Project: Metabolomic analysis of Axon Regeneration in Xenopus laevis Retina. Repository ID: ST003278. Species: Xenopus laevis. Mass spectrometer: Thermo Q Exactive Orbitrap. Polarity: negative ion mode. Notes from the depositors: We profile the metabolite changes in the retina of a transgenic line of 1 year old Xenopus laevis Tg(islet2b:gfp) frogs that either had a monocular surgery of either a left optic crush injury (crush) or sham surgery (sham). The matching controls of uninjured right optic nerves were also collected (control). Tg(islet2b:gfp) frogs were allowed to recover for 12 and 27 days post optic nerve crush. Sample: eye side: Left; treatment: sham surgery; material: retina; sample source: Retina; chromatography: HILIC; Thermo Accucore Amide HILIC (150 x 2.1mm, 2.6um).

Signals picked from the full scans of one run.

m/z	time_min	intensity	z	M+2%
128.8770	11.91	3.7e3	-	-
138.8592	11.91	3.7e3	-	-
316.9481	11.91	3.4e3	-	-
196.9465	11.91	3.1e3	-	-
174.8642	11.91	2.8e3	-	-
118.9297	11.91	2.7e3	-	-
159.8444	11.91	2.6e3	-	-
140.9851	11.91	2.4e3	-	-
130.9557	11.91	2.3e3	-	-
124.0063	11.91	1.8e3	-	-
166.9236	11.91	1.8e3	-	-
264.9347	11.91	1.6e3	-	-
136.8621	11.93	3.0e4	-	-
92.0058	11.93	3.0e4	-	-
180.8990	11.93	2.3e4	-	-
172.8672	11.93	2.2e4	-	-
174.9554	11.93	1.9e4	-	-
128.9586	11.93	1.7e4	-	-
136.8610	11.93	9.9e3	-	-
248.9605	11.93	9.3e3	-	-
258.9161	11.93	8.8e3	-	-
158.9902	11.93	7.8e3	-	-
146.9377	11.93	7.7e3	-	-
188.9712	11.93	7.4e3	-	-
209.0677	11.93	7.3e3	-	-
182.8961	11.93	7.0e3	-	-
286.0812	11.93	6.1e3	1	-
105.9593	11.93	6.1e3	-	-
191.8546	11.93	6.0e3	-	-
248.8871	11.93	5.4e3	-	-
91.0040	11.93	4.7e3	-	-
135.9700	11.93	4.4e3	-	-
179.9021	11.93	4.4e3	-	-
185.8651	11.93	4.1e3	-	-
169.8732	11.93	3.9e3	-	-
194.9882	11.93	3.7e3	-	-
188.9326	11.93	3.5e3	-	-
158.9776	11.93	3.3e3	-	-
242.9435	11.93	3.2e3	-	-
421.2270	11.93	3.2e3	-	-
196.9119	11.93	2.8e3	-	-
88.0028	11.93	2.6e3	-	-
238.9317	11.93	2.3e3	-	-
250.8843	11.93	2.2e3	-	-
168.8748	11.93	2.2e3	-	-
256.9593	11.93	2.0e3	-	-
150.8857	11.93	1.5e3	-	-
126.9348	11.95	3.2e3	-	-
257.8192	11.98	1.5e4	-	-
255.8222	11.98	1.2e4	-	-
259.8163	11.98	5.2e3	-	-
157.8702	11.98	3.2e3	-	-
307.9609	11.98	2.9e3	-	-
87.7176	11.98	2.2e3	-	-
208.9342	11.98	1.7e3	-	-
68.9944	11.98	1.6e3	-	-
105.0182	12.00	1.2e4	-	-
789.4255	12.00	1.7e3	-	-
188.8969	12.02	3.7e3	-	-
140.9118	12.02	2.8e3	-	-
142.9089	12.02	1.6e3	-	-
212.9788	12.03	5.2e3	-	-
144.9909	12.03	2.4e3	-	-
187.8604	12.08	3.2e4	-	-
180.9724	12.08	2.0e4	-	-
127.0002	12.08	1.0e4	-	-
146.9377	12.08	6.7e3	-	-
92.0058	12.14	2.9e4	-	-
107.9927	12.14	1.1e4	-	-
94.9893	12.14	9.4e3	-	-
89.0232	12.14	4.7e3	-	-
137.0082	12.14	4.1e3	-	-
92.9268	12.14	4.0e3	-	-
157.8712	12.14	3.2e3	-	-
130.9556	12.14	2.8e3	-	-
87.7151	12.14	1.6e3	-	-
91.0008	12.17	7.0e3	-	-
182.8961	12.17	6.0e3	-	-
104.9527	12.17	4.2e3	-	-
124.0064	12.17	2.2e3	-	-
186.8829	12.21	7.2e3	-	-
129.9747	12.21	3.2e3	-	-
441.6814	12.21	2.3e3	-	-
204.7912	12.21	1.5e3	-	-
789.4354	12.21	1.5e3	-	-
277.1309	12.21	1.4e3	-	-
170.8702	12.24	3.9e4	-	-
204.9437	12.24	3.0e4	1	-
158.8459	12.24	3.0e4	-	-
180.8990	12.24	2.1e4	-	-
166.8324	12.24	1.6e4	-	-
174.9554	12.24	1.1e4	-	-
136.8610	12.24	1.1e4	-	-
248.9606	12.24	9.6e3	-	-
236.0869	12.24	5.1e3	-	-
188.9326	12.24	3.5e3	-	-
168.8748	12.24	3.1e3	-	-
157.8622	12.24	2.0e3	-	-
174.0940	12.24	2.0e3	-	-
181.8992	12.24	1.7e3	-	-
172.8672	12.26	2.7e4	-	-
128.9586	12.26	1.9e4	-	-
180.9725	12.26	1.9e4	-	-
184.8859	12.26	1.6e4	-	-
194.9148	12.26	8.5e3	-	-
286.0811	12.26	7.4e3	-	-
105.9593	12.26	4.5e3	-	-
113.9878	12.26	3.8e3	-	-
136.9088	12.26	3.6e3	-	-
192.9284	12.26	3.2e3	-	-
162.9816	12.26	2.6e3	-	-
87.7141	12.26	1.7e3	-	-
284.0810	12.28	2.4e3	-	-
789.4389	12.31	1.7e3	-	-
204.9437	12.33	3.9e4	-	-
136.8621	12.33	3.7e4	-	-
172.8672	12.33	3.4e4	-	-
158.8459	12.33	3.4e4	-	-
258.0467	12.33	3.0e4	1	-
180.9725	12.33	3.0e4	-	-
180.8990	12.33	2.2e4	-	-
127.0003	12.33	1.6e4	-	-
161.8417	12.33	1.5e4	-	-
248.9606	12.33	1.4e4	-	-
174.9555	12.33	1.2e4	-	-
163.8387	12.33	1.2e4	-	-
258.9161	12.33	1.0e4	-	-
155.8733	12.33	1.0e4	-	-
189.9310	12.33	7.0e3	-	-
262.9764	12.33	6.5e3	-	-
194.9882	12.33	6.2e3	-	-
138.8592	12.33	5.5e3	-	-
316.9481	12.33	5.0e3	-	-
185.8651	12.33	4.3e3	-	-
129.9748	12.33	4.1e3	-	-
344.9794	12.33	4.1e3	-	-
174.8643	12.33	3.9e3	-	-
159.8779	12.33	3.5e3	-	-
228.9939	12.33	3.5e3	-	-
244.9854	12.33	3.3e3	-	-
167.9310	12.33	3.0e3	-	-
305.9634	12.33	2.8e3	-	-
421.2269	12.33	2.6e3	-	-
119.9459	12.33	2.5e3	-	-
231.9315	12.33	2.2e3	-	-
206.0125	12.33	2.2e3	-	-
159.8444	12.33	1.7e3	-	-
135.0749	12.33	1.6e3	-	-
125.8992	12.33	1.5e3	-	-
159.8686	12.33	1.5e3	-	-
160.8424	12.35	2.4e4	-	-
136.8610	12.35	1.4e4	-	-
119.0339	12.35	1.2e4	-	-
218.9595	12.35	1.1e4	-	-
146.9377	12.35	1.0e4	-	-
126.8800	12.35	1.0e4	-	-
102.9557	12.35	9.8e3	-	-
186.1031	12.35	8.0e3	-	-
200.1189	12.35	6.4e3	-	-
214.1346	12.35	6.0e3	1	-
188.9712	12.35	5.9e3	-	-
160.9535	12.35	5.7e3	-	-
128.8771	12.35	5.6e3	-	-
191.8546	12.35	5.5e3	-	-
272.9319	12.35	5.0e3	-	-
203.9469	12.35	5.0e3	-	-
248.8871	12.35	4.8e3	-	-
196.9119	12.35	4.0e3	-	-
206.9442	12.35	3.4e3	-	-
162.9021	12.35	3.2e3	-	-
214.8797	12.35	2.7e3	-	-
202.9484	12.35	2.7e3	-	-
105.9593	12.35	2.4e3	-	-
150.9407	12.35	2.4e3	-	-
384.9358	12.35	2.3e3	-	-
264.9347	12.35	2.3e3	-	-
307.9609	12.35	2.1e3	-	-
87.7135	12.35	2.1e3	-	-
140.9852	12.35	1.6e3	-	-
128.9319	12.35	1.5e3	-	-
138.9059	12.35	1.5e3	-	-
156.0558	12.35	1.4e3	-	-
125.8982	12.35	1.4e3	-	-
257.0530	12.38	9.9e3	-	-
381.1603	12.38	7.2e3	-	-
148.0065	12.38	6.4e3	-	-
123.9010	12.38	4.9e3	-	-
92.9268	12.38	4.4e3	-	-
89.0232	12.38	3.8e3	-	-
391.1893	12.38	3.8e3	-	-
182.0220	12.38	3.4e3	-	-
298.0966	12.38	3.1e3	-	-
236.0960	12.38	2.9e3	-	-
166.9148	12.38	2.8e3	-	-
190.8940	12.38	2.7e3	-	-
118.9297	12.38	2.5e3	-	-
168.9119	12.38	2.4e3	-	-
142.8957	12.38	2.4e3	-	-
250.1117	12.38	2.2e3	-	-
270.0653	12.38	2.2e3	-	-
383.1575	12.38	2.2e3	-	-
439.6845	12.38	2.2e3	-	-
206.7888	12.38	2.0e3	-	-
178.8147	12.38	1.9e3	-	-
242.9435	12.38	1.7e3	-	-
249.0993	12.38	1.6e3	-	-
260.1405	12.38	1.6e3	-	-
232.1091	12.38	1.6e3	-	-
246.1249	12.38	1.5e3	-	-
146.9650	12.38	1.4e3	-	-
116.9274	12.38	1.4e3	-	-
114.9888	12.38	1.4e3	-	-
173.0843	12.42	3.3e3	-	-
140.9118	12.42	2.7e3	-	-
187.8604	12.56	3.6e4	-	-
84.9499	12.56	3.1e4	-	-
189.8575	12.56	2.4e4	-	-
82.9706	12.56	2.0e4	-	-
102.9556	12.56	1.0e4	-	-
94.9893	12.56	4.5e3	-	-
170.8701	12.57	2.8e4	-	-
172.8672	12.57	2.0e4	-	-
128.9586	12.57	1.4e4	-	-
107.9927	12.57	6.6e3	-	-
135.9700	12.57	4.5e3	-	-
92.9268	12.57	2.7e3	-	-
189.8575	12.61	2.7e4	-	-
182.8961	12.61	5.0e3	-	-
136.9088	12.61	3.4e3	-	-
162.8351	12.61	3.3e3	-	-
161.8750	12.61	2.2e3	-	-
84.9499	12.66	3.4e4	-	-
160.8429	12.66	2.4e4	-	-
119.0339	12.66	1.2e4	-	-
102.9556	12.66	1.0e4	-	-
194.9148	12.66	8.8e3	-	-
174.9554	12.66	8.2e3	-	-
258.9160	12.66	6.4e3	-	-
146.9377	12.66	5.9e3	-	-
194.9882	12.66	5.2e3	-	-
262.9764	12.66	4.3e3	-	-
188.9712	12.66	4.3e3	-	-
160.8379	12.66	4.1e3	-	-
128.8770	12.66	3.8e3	-	-
179.9021	12.66	3.7e3	-	-
206.9441	12.66	3.6e3	-	-
272.9318	12.66	3.4e3	-	-
192.9284	12.66	2.9e3	-	-
262.9029	12.66	2.3e3	-	-
332.9222	12.66	1.8e3	-	-
157.8622	12.66	1.7e3	-	-
208.9306	12.66	1.7e3	-	-
789.3953	12.66	1.5e3	-	-
232.1090	12.66	1.5e3	-	-
158.8459	12.70	3.4e4	-	-
189.9310	12.70	7.3e3	-	-
228.9939	12.70	4.3e3	-	-
316.9481	12.70	3.9e3	-	-
330.9639	12.70	3.8e3	-	-
160.8376	12.70	3.1e3	-	-
87.7166	12.73	1.6e3	-	-
189.8575	12.77	3.4e4	-	-
205.8393	12.77	1.6e4	-	-
127.0002	12.77	1.2e4	-	-
248.9606	12.77	1.1e4	-	-
219.8550	12.77	1.1e4	-	-
209.8334	12.77	4.9e3	-	-
248.8871	12.77	4.7e3	-	-
123.9010	12.77	4.4e3	-	-
129.9747	12.77	4.4e3	-	-
196.9465	12.77	3.5e3	-	-
169.8733	12.77	2.9e3	-	-
119.9459	12.77	2.4e3	-	-
124.0063	12.77	2.4e3	-	-
421.2270	12.77	2.1e3	-	-
203.7987	12.77	1.8e3	-	-
87.7123	12.77	1.8e3	-	-
235.0835	12.78	3.9e4	-	-
136.8621	12.78	3.6e4	-	-
201.8016	12.78	3.4e4	-	-
190.9279	12.78	3.3e4	-	-
170.8701	12.78	3.2e4	-	-
204.9437	12.78	2.5e4	-	-
180.9725	12.78	2.5e4	-	-
172.8672	12.78	2.4e4	-	-
257.8193	12.78	2.2e4	-	-
255.8221	12.78	2.1e4	-	-
180.8990	12.78	2.0e4	-	-
162.8389	12.78	1.9e4	-	-
161.8417	12.78	1.9e4	-	-
193.8151	12.78	1.7e4	-	-
207.8363	12.78	1.6e4	-	-
163.8387	12.78	1.4e4	-	-
119.0339	12.78	1.4e4	-	-
102.9557	12.78	1.3e4	-	-
221.8521	12.78	1.3e4	-	-
136.8610	12.78	1.3e4	-	-
107.9927	12.78	1.2e4	-	-
381.1603	12.78	1.1e4	-	-
286.0812	12.78	9.5e3	-	-
155.8733	12.78	8.3e3	-	-
92.9268	12.78	8.3e3	-	-
186.8830	12.78	7.4e3	-	-
186.1030	12.78	7.3e3	-	-
138.8592	12.78	7.2e3	-	-
200.1189	12.78	6.9e3	-	-
218.9595	12.78	6.3e3	-	-
191.8547	12.78	6.1e3	-	-
137.0082	12.78	5.8e3	-	-
148.0065	12.78	5.4e3	-	-
104.9527	12.78	5.1e3	-	-
259.8164	12.78	5.0e3	-	-
89.0232	12.78	5.0e3	-	-
94.9239	12.78	4.6e3	-	-
443.6780	12.78	4.4e3	-	-
174.8642	12.78	4.1e3	-	-
236.0959	12.78	3.9e3	-	-
106.0215	12.78	3.7e3	-	-
196.9119	12.78	3.7e3	-	-
185.8651	12.78	3.5e3	-	-
305.9634	12.78	3.2e3	-	-
173.0843	12.78	3.2e3	-	-
105.9593	12.78	3.2e3	-	-
307.9611	12.78	3.1e3	-	-
171.8703	12.78	3.1e3	-	-
87.7139	12.78	3.1e3	-	-
177.8441	12.78	3.1e3	-	-
125.8992	12.78	2.9e3	-	-
88.0028	12.78	2.9e3	-	-
130.9556	12.78	2.8e3	-	-
202.9484	12.78	2.7e3	-	-
140.9118	12.78	2.7e3	-	-
222.0801	12.78	2.6e3	-	-
157.8716	12.78	2.6e3	-	-
789.4090	12.78	2.4e3	-	-
118.9297	12.78	2.2e3	-	-
125.8981	12.78	2.2e3	-	-
142.8957	12.78	2.2e3	-	-
96.9589	12.78	2.1e3	-	-
158.9775	12.78	1.9e3	-	-
350.8748	12.78	1.8e3	-	-
87.7134	12.78	1.7e3	-	-
208.8265	12.78	1.6e3	-	-
789.4252	12.78	1.5e3	-	-
87.7151	12.84	1.9e3	-	-
180.9723	12.96	1.3e4	-	-
200.1189	12.96	3.6e3	-	-
102.9554	12.96	3.4e3	-	-
182.0219	12.96	2.5e3	-	-
190.8940	12.96	1.7e3	-	-
218.0932	12.97	3.8e4	1	-
189.8575	12.97	3.8e4	-	-
136.8621	12.97	3.7e4	-	-
84.9499	12.97	3.5e4	-	-
235.0835	12.97	3.2e4	-	-
170.8701	12.97	3.2e4	-	-
207.8363	12.97	3.0e4	-	-
82.9706	12.97	3.0e4	-	-
92.0058	12.97	2.9e4	-	-
221.8521	12.97	2.8e4	-	-
219.8550	12.97	2.7e4	-	-
205.8392	12.97	2.6e4	-	-
166.8324	12.97	2.4e4	-	-
193.8151	12.97	2.2e4	-	-
257.8193	12.97	2.0e4	-	-
204.9437	12.97	1.9e4	-	-
172.8672	12.97	1.7e4	-	-
119.0339	12.97	1.6e4	-	-
255.8222	12.97	1.5e4	-	-
248.9605	12.97	1.5e4	-	-
136.8609	12.97	1.3e4	-	-
92.9268	12.97	9.9e3	-	-
223.8492	12.97	9.7e3	-	-
194.9148	12.97	8.5e3	-	-
123.9010	12.97	7.3e3	-	-
189.9310	12.97	7.3e3	-	-
194.9882	12.97	7.3e3	-	-
259.8164	12.97	6.7e3	-	-
155.8733	12.97	6.6e3	-	-
138.8592	12.97	6.5e3	-	-
107.9927	12.97	6.2e3	-	-
262.9763	12.97	5.8e3	-	-
174.9554	12.97	5.5e3	-	-
129.9748	12.97	5.4e3	-	-
381.1604	12.97	5.4e3	-	-
330.9638	12.97	4.6e3	-	-
135.9700	12.97	4.5e3	-	-
170.9435	12.97	4.5e3	-	-
159.8443	12.97	4.3e3	-	-
228.9939	12.97	4.2e3	-	-
214.1346	12.97	4.1e3	-	-
248.8870	12.97	4.0e3	-	-
238.9316	12.97	3.8e3	-	-
169.8731	12.97	3.5e3	-	-
119.9459	12.97	3.5e3	-	-
177.8441	12.97	3.3e3	-	-
185.8651	12.97	3.2e3	-	-
439.6846	12.97	2.9e3	-	-
421.2270	12.97	2.8e3	-	-
105.9592	12.97	2.3e3	-	-
